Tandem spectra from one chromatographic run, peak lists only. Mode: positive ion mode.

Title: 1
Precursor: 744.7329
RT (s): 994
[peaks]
463.2195   8
489.1362   12
601.5599   7
603.5234   15
604.4652   9
607.2799   9
608.2571   15
655.4595   9
663.3987   63
664.4254   100
665.4052   23
677.4907   11
687.3151   8
727.5388   36

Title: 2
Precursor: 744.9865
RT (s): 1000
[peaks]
399.1536   9
464.0848   8
489.2220   9
574.5231   10
575.2717   9
604.4525   12
608.2056   13
664.3748   100
664.8865   9
665.4371   14
685.4626   15
697.2686   14
726.2097   10
727.4456   19

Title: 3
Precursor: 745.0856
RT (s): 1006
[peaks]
283.1233   17
316.0843   10
341.0162   11
357.8037   10
428.9522   13
477.0844   14
489.2199   32
603.4528   15
607.3065   10
638.3926   13
663.3427   39
664.3885   100
727.4297   24
743.3051   30

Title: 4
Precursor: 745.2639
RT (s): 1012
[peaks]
419.1472   19
489.2549   81
490.1172   23
576.1157   17
601.2839   22
603.4182   100
604.5543   40
664.2558   45
664.4341   26
665.3206   31
697.2771   19
727.4018   22
728.2999   22
745.2562   20

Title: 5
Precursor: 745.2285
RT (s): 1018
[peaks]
308.8035   14
313.1469   12
489.1348   100
490.2343   39
551.3444   12
573.4119   32
602.4548   42
603.4282   77
604.4816   13
611.4907   13
644.9604   13
663.3525   13
664.3209   34
726.4936   12

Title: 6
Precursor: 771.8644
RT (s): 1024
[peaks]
489.2119   63
490.8347   14
514.2658   17
515.2479   100
516.3116   42
517.2579   20
597.4189   13
599.4292   67
600.4762   23
689.8868   13
691.3983   17
752.6733   16
753.4536   25
754.5194   27

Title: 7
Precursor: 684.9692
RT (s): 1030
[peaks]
282.2188   6
384.0847   3
598.1157   2
617.6470   2
630.5389   3
632.6024   2
638.8345   3
648.4374   10
649.6350   11
666.6251   100
667.5834   53
667.7426   7
668.6273   14
683.4362   3

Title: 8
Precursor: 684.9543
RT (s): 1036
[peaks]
265.0550   3
282.1546   1
301.0844   3
408.1158   2
426.2072   2
630.7755   2
631.5184   2
632.4784   3
648.1001   2
648.6245   21
649.4801   3
666.6485   100
667.5868   55
668.5830   9

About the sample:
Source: Fungi
Instrument: amaZon X
Preparation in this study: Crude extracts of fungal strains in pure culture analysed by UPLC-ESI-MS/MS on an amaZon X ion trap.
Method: UPLC-ESI-MS/MS, amaZon X
Setting: root endosphere isolate
Material: crude extract of pure fungal culture
Title: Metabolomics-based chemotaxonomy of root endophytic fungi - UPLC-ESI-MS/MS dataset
